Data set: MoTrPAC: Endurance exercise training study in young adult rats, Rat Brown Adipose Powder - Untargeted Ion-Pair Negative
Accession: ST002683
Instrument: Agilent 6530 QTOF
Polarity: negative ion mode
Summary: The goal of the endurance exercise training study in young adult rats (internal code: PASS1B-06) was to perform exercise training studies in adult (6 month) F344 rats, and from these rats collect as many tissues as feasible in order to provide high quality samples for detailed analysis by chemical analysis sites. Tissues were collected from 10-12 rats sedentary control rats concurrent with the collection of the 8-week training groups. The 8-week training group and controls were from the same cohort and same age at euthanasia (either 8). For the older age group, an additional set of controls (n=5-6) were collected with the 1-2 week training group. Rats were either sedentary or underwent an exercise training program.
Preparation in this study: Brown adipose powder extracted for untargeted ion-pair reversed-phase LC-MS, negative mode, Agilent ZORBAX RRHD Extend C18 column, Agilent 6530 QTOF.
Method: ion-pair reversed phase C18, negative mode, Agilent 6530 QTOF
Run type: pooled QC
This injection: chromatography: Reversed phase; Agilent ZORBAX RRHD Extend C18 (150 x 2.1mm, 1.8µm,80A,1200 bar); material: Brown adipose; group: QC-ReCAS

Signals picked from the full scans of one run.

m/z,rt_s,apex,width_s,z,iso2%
310.204,19,1.6e4,6,1,-
116.929,56,1.4e4,28,-,-
359.014,60,8.2e3,4,-,-
143.991,61,1.8e4,3,-,-
608.983,62,1.8e4,5,-,-
1100.989,62,1.3e4,5,-,-
839.014,62,1.2e4,3,-,-
955.004,62,1.1e4,4,-,-
970.981,62,1.1e4,4,1,71
1037.001,62,1.1e4,4,-,-
1182.986,62,1.0e4,5,-,-
921.013,62,1.0e4,3,-,-
1052.981,62,9.8e3,7,-,-
1118.999,62,8.3e3,4,-,-
879.027,63,6.7e4,4,-,-
1059.002,63,6.3e4,4,1,20
961.027,63,4.6e4,4,-,-
1141.003,63,4.1e4,4,1,-
896.003,63,3.7e4,4,1,16
978.004,63,2.8e4,4,1,-
1043.028,63,2.7e4,4,1,-
814.998,63,2.7e4,4,-,-
1075.978,63,2.6e4,4,1,25
798.029,63,2.3e4,4,-,-
709.003,63,1.7e4,5,1,30
627.002,63,1.6e4,5,-,-
1158.977,63,1.4e4,4,-,-
1116.969,63,1.3e4,4,-,-
635.026,63,1.2e4,4,-,-
806.978,63,1.2e4,5,1,-
553.025,63,1.1e4,4,-,-
642.977,63,1.1e4,5,-,-
1197.983,63,9.7e3,8,-,-
1050.944,63,9.1e3,4,1,-
471.024,63,8.9e3,4,-,-
648.996,64,3.2e5,5,-,-
469.020,64,2.6e5,4,-,-
484.994,64,2.4e5,5,1,-
812.999,64,2.0e5,5,-,-
992.975,64,1.0e5,4,-,-
1156.977,64,5.2e4,4,-,-
59.014,64,5.2e4,10,-,-
747.974,64,4.3e4,4,-,-
732.998,64,3.7e4,4,1,-
650.997,64,3.7e4,4,-,-
568.995,64,3.5e4,4,-,-
583.972,64,2.8e4,6,-,-
389.023,64,9.2e3,4,-,-
1108.937,66,1.9e4,8,-,-
1049.962,66,9.6e3,6,-,-
664.979,67,2.5e5,4,-,-
485.000,67,2.5e5,4,-,-
402.998,67,2.1e5,4,-,-
500.974,67,1.2e5,4,-,-
911.990,67,3.9e4,4,-,-
502.973,67,2.2e4,4,-,-
1157.995,67,2.1e4,4,1,-
404.997,67,1.9e4,9,-,-
1076.989,67,1.9e4,5,-,-
156.989,67,1.4e4,8,-,-
238.993,67,1.3e4,4,-,-
599.954,67,1.1e4,4,-,-
420.971,67,1.1e4,4,-,-
1115.986,67,9.8e3,8,-,-
929.963,67,8.9e3,4,-,-
1180.952,67,8.7e3,9,-,-
667.981,67,8.6e3,4,-,-
321.999,67,8.6e3,4,-,-
141.016,68,3.7e5,11,1,1
387.024,68,3.4e5,6,1,3
567.003,68,3.3e5,4,-,-
649.005,68,3.1e5,6,1,13
551.029,68,2.8e5,6,1,5
731.008,68,2.8e5,6,1,13
305.022,68,2.7e5,6,1,-
469.026,68,2.7e5,6,1,4
813.010,68,2.0e5,6,1,-
895.012,68,1.5e5,4,1,17
977.015,68,1.1e5,4,1,17
223.019,68,9.8e4,6,1,-
569.004,68,3.6e4,5,1,-
487.000,68,2.6e4,6,-,-
633.031,69,2.4e5,6,1,5
715.034,69,1.9e5,6,1,7
797.036,69,1.2e5,4,1,-
879.038,69,7.9e4,4,1,10
1059.017,69,6.8e4,5,1,19
961.040,69,5.2e4,4,1,10
1141.018,69,4.3e4,4,1,-
1043.042,69,3.0e4,4,-,-
1125.041,69,1.9e4,4,-,-
1034.982,69,1.8e4,5,-,-
1116.984,69,1.5e4,5,-,-
968.952,69,1.0e4,6,-,-
772.995,70,3.6e4,4,-,-
690.993,70,3.5e4,4,-,-
608.990,70,3.4e4,5,-,-
854.997,70,3.3e4,4,-,-
511.015,70,2.9e4,5,-,-
593.016,70,2.9e4,5,-,-
526.989,70,2.6e4,4,-,-
788.968,70,2.5e4,4,-,-
675.019,70,2.5e4,4,-,-
757.021,70,2.5e4,4,-,-
706.967,70,2.0e4,4,-,-
624.964,70,1.7e4,4,-,-
429.013,70,1.4e4,5,-,-
347.010,70,1.4e4,5,-,-
886.946,70,1.0e4,5,-,-
619.014,70,9.2e3,4,-,-
709.007,70,9.0e3,7,-,-
217.003,72,2.0e4,5,-,-
480.984,72,1.3e4,4,-,-
234.976,72,1.2e4,5,-,-
127.002,72,1.1e4,4,-,-
116.929,72,9.2e3,5,-,-
179.056,74,3.2e4,5,-,-
104.036,74,3.0e4,3,-,-
131.047,74,1.4e4,4,-,-
239.078,74,1.2e4,4,-,-
145.063,75,6.5e4,8,-,-
316.117,75,3.7e4,6,1,-
402.165,75,2.8e4,6,1,-
242.080,75,2.4e4,6,1,-
361.139,75,9.6e3,4,-,-
381.111,76,1.5e5,5,1,6
506.125,76,3.3e4,5,-,-
763.227,76,1.7e4,4,-,-
214.049,76,1.6e4,8,-,-
633.137,76,1.3e4,4,-,-
271.005,76,1.2e4,8,-,-
124.008,77,4.1e5,6,1,4
499.051,77,9.0e4,4,1,19
249.023,77,8.7e4,6,-,-
631.139,77,6.0e4,5,-,-
749.080,77,5.3e4,4,1,30
624.065,77,4.7e4,4,1,25
756.153,77,4.4e4,4,-,-
874.095,77,4.0e4,4,1,40
881.168,77,3.1e4,4,-,-
999.110,77,2.2e4,4,1,42
111.948,77,2.1e4,7,-,-
1006.182,77,2.1e4,4,-,-
1131.197,77,1.9e4,4,-,-
1124.126,77,1.4e4,4,-,-
325.126,77,1.2e4,8,1,-
589.092,77,1.1e4,4,-,-
741.144,77,1.1e4,3,-,-
758.150,77,1.0e4,4,-,-
616.129,77,1.0e4,4,1,-
883.165,77,1.0e4,4,-,-
1013.254,77,9.5e3,5,-,-
839.121,77,8.9e3,4,-,-
1138.269,77,8.2e3,4,-,-
980.017,78,3.4e5,3,1,5
630.119,78,2.7e4,3,-,-
880.149,78,1.6e4,4,-,-
755.134,78,1.6e4,4,-,-
887.220,78,9.1e3,4,-,-
762.207,78,8.9e3,3,-,-
1045.010,79,2.7e4,4,1,-
505.105,79,2.7e4,4,-,-
79.959,79,2.4e4,6,-,-
278.982,79,2.4e4,5,-,-
636.175,79,1.3e4,4,-,-
982.991,79,1.3e4,8,1,-
637.191,79,1.2e4,4,-,-
511.161,79,1.0e4,3,1,-
367.107,80,1.2e5,3,1,-
88.041,80,3.5e4,6,-,-
130.063,80,3.1e4,6,1,4
366.110,80,2.6e4,7,-,-
310.127,80,2.2e4,3,-,-
118.052,80,1.8e4,6,-,-
387.166,80,1.2e4,5,-,-
298.115,80,9.7e3,5,-,-
279.091,81,1.3e4,4,-,-
114.057,82,1.2e4,5,-,-
173.094,84,2.0e4,4,-,-
140.013,86,4.2e4,5,-,-
116.073,86,3.2e4,7,1,-
78.960,86,1.6e4,6,-,-
242.080,86,1.5e4,6,-,-
121.089,86,1.2e4,7,-,-
323.079,86,1.0e4,6,-,-
279.075,87,1.2e4,7,1,-
274.062,88,9.7e3,9,-,-
296.136,89,9.3e3,9,-,-
303.013,98,1.4e4,11,1,-
319.984,102,9.7e3,15,-,-
111.021,104,1.5e4,8,-,-
148.044,107,1.2e4,9,1,-
230.047,109,1.3e4,9,-,-
388.036,109,1.1e4,10,1,-
306.033,110,1.3e4,9,1,-
226.083,110,8.3e3,12,1,-
474.968,117,1.0e4,21,-,-
236.972,118,8.7e3,46,1,-
374.994,120,1.3e4,19,1,-
392.966,120,8.7e3,29,1,-
398.982,121,1.2e4,24,1,-
556.971,121,1.1e4,20,1,-
299.007,123,2.0e4,23,1,-
381.009,123,1.9e4,19,1,-
217.003,124,3.9e4,25,-,-
234.976,124,2.1e4,43,1,-
480.985,124,1.2e4,20,-,-
538.999,124,8.9e3,18,1,-
141.017,125,2.2e4,41,-,-
463.012,125,1.5e4,18,-,-
456.996,125,9.1e3,19,-,-
338.056,129,1.3e4,11,1,-
180.067,132,4.1e4,8,1,-
383.125,132,1.1e4,8,-,-
130.088,133,1.7e4,7,-,-
333.144,133,1.3e4,7,1,-
409.129,133,8.3e3,8,-,-
151.026,136,3.3e4,13,1,-
376.099,142,9.6e3,22,-,-
288.077,143,2.1e4,12,1,-
212.091,143,1.9e4,10,1,-
370.080,143,1.5e4,21,-,-
441.153,143,1.4e4,10,1,-
447.173,143,1.3e4,9,-,-
306.053,143,9.6e3,13,-,-
283.164,144,2.8e4,7,1,-
130.088,144,2.4e4,8,1,-
365.170,144,2.0e4,8,1,-
359.150,144,1.7e4,8,1,-
380.177,144,1.3e4,8,1,-
294.096,144,1.2e4,12,-,-
518.246,144,1.2e4,7,1,-
430.224,144,1.1e4,6,1,-
442.262,144,1.1e4,6,1,-
132.924,144,1.0e4,16,-,-
512.227,144,9.4e3,7,1,-
388.053,144,9.3e3,12,1,38
374.157,145,3.7e4,8,1,6
130.945,145,2.0e4,17,1,-
289.184,145,1.9e4,6,1,-
436.243,145,1.7e4,7,1,-
136.108,145,1.0e4,8,-,-
523.156,145,9.5e3,9,1,-
377.123,145,9.0e3,8,-,-
116.929,146,1.2e5,16,-,-
243.063,146,6.9e4,13,1,3
117.929,146,1.5e4,16,-,-
396.139,146,1.1e4,9,-,-
452.083,147,1.1e4,24,-,-
99.926,148,1.0e4,19,-,-
359.004,149,1.5e4,15,-,-
360.999,149,1.3e4,15,1,-
325.066,149,1.2e4,15,1,-
374.993,154,1.1e4,20,1,-
463.013,155,1.1e4,19,-,-
392.965,155,8.3e3,23,1,-
299.006,156,1.7e4,24,-,-
381.009,156,1.5e4,21,1,-
216.854,156,1.2e4,103,-,-
556.971,156,1.1e4,18,1,52
398.982,156,1.0e4,26,1,-
480.985,158,9.9e3,20,-,-
474.968,160,1.1e4,21,1,-
129.061,180,8.4e3,12,1,-
980.017,185,3.1e5,4,1,7
1037.931,185,1.2e5,4,1,9
1051.945,185,2.0e4,4,1,-
982.994,185,1.8e4,4,-,-
1079.941,185,9.9e3,3,-,-
158.939,201,1.4e4,38,-,-
267.073,218,1.5e4,9,1,-
315.081,225,3.4e4,8,1,5
331.047,225,1.5e4,7,1,-
245.972,225,1.2e4,7,1,-
183.971,225,8.7e3,6,1,-
346.011,226,9.2e3,7,1,-
146.046,227,3.7e4,9,-,-
116.929,231,3.0e4,30,-,-
267.074,231,1.5e4,8,1,-
299.006,238,1.0e4,25,1,-
217.003,241,2.1e4,27,-,-
141.017,243,1.0e4,28,-,-
158.939,249,1.9e4,28,1,-
234.976,249,1.7e4,29,-,-
132.030,257,1.1e4,7,-,-
287.050,259,9.0e3,6,-,-
167.021,263,2.0e4,7,1,-
183.016,264,1.6e4,9,-,-
165.006,264,9.1e3,9,-,-
197.032,265,8.6e3,8,-,-
164.072,282,8.8e3,8,-,-
980.017,291,3.7e5,4,1,-
1037.931,291,7.3e4,4,1,-
1051.946,291,2.4e4,4,1,-
1079.941,291,2.4e4,5,-,-
966.000,291,8.4e3,3,-,-
487.100,297,1.1e4,10,1,-
547.121,298,1.5e4,10,1,-
217.003,306,1.8e4,90,-,-
426.084,310,1.7e4,7,1,13
425.081,311,2.9e4,8,-,-
445.053,318,2.0e4,8,1,-
141.017,319,9.0e3,86,-,-
333.059,322,1.1e4,5,1,-
273.038,333,2.5e4,6,-,-
158.939,337,2.4e4,82,1,-
249.978,339,1.0e4,95,-,-
134.048,342,2.3e4,5,1,-
326.111,342,1.7e4,5,1,-
439.044,342,1.1e4,6,1,-
382.031,342,9.7e3,5,1,34
291.989,346,1.5e4,97,1,-
59.015,352,2.1e4,6,-,-
130.945,352,1.3e4,30,-,-
310.203,353,2.1e4,6,1,-
102.977,353,8.3e3,15,-,-
447.960,357,1.1e4,3,-,-
191.021,358,1.6e4,6,-,-
298.025,358,1.5e4,6,1,-
639.767,358,1.3e4,4,-,-
96.971,359,5.5e4,4,-,-
194.948,359,4.8e4,4,-,-
292.924,359,2.5e4,4,-,-
176.937,359,2.1e4,4,-,-
78.960,359,1.9e4,4,-,-
314.906,359,1.6e4,6,-,-
412.883,359,1.2e4,5,-,-
526.825,359,1.1e4,6,-,-
390.901,359,1.1e4,4,-,-
624.801,359,1.0e4,4,-,-
744.760,359,9.2e3,6,-,-
346.297,359,8.9e3,4,1,-
532.842,360,9.2e3,7,-,-
134.895,363,1.3e5,16,-,-
136.892,363,4.9e4,16,-,-
135.895,363,1.7e4,17,-,-
399.949,363,9.1e3,15,-,-
70.947,370,1.1e4,18,-,-
72.944,371,9.5e3,17,-,-
955.972,372,8.9e3,21,1,-
217.003,379,1.2e4,5,-,-
307.035,385,2.1e4,9,-,-
313.052,386,1.4e4,9,1,-
201.038,387,2.7e4,10,1,-
419.048,387,1.9e4,9,1,5
389.038,387,1.1e4,6,1,-
346.990,387,8.2e3,7,-,-
89.025,388,2.4e4,11,-,-
277.024,388,1.0e4,7,1,-
359.027,388,8.3e3,7,-,-
247.014,389,1.2e4,9,1,-
329.017,389,9.3e3,10,-,-
289.033,394,9.1e3,7,-,-
265.043,396,1.5e4,7,-,-
96.970,397,1.1e4,8,-,-
92.929,397,8.2e3,8,-,-
203.083,398,4.6e4,6,1,34
116.929,398,2.9e4,23,-,-
361.072,398,1.6e4,7,1,38
443.075,398,1.4e4,7,1,35
429.154,398,8.6e3,5,1,64
261.041,398,8.5e3,4,-,-
285.086,399,1.7e4,7,1,39
980.016,400,3.7e5,4,1,5
955.972,400,7.9e4,4,1,35
1051.945,400,5.2e4,4,1,-
1037.930,400,4.7e4,4,1,-
982.995,400,1.1e4,3,-,-
1062.018,400,8.8e3,3,-,-
356.995,405,1.1e4,8,-,-
171.007,406,5.7e4,6,1,-
343.022,406,4.1e4,4,-,-
365.003,406,4.0e4,6,1,5
350.978,406,2.5e4,8,1,-
253.010,406,1.5e4,6,-,-
472.063,406,1.4e4,6,1,-
537.016,406,1.4e4,7,1,17
432.981,406,1.3e4,8,1,-
386.985,406,1.3e4,6,-,-
270.932,406,1.2e4,6,-,-
462.977,406,1.2e4,4,-,-
274.992,406,1.1e4,8,-,-
484.958,406,9.8e3,5,-,-
78.960,406,9.0e3,8,-,-
559.001,406,8.9e3,7,1,-
268.975,406,8.6e3,8,-,-
440.986,406,8.5e3,4,1,-
494.045,406,8.2e3,6,1,-
514.984,406,8.2e3,8,1,-
395.004,408,9.5e3,5,-,-
297.036,409,1.6e4,5,-,-
103.040,409,1.3e4,5,-,-
261.029,410,1.3e4,6,-,-
229.070,410,1.2e4,5,-,-
185.043,410,8.8e3,6,-,-
305.055,410,8.4e3,5,-,-
500.072,412,9.2e3,7,1,-
80.917,413,1.6e5,5,-,-
78.920,413,1.3e5,5,-,-
132.924,413,1.5e4,10,-,-
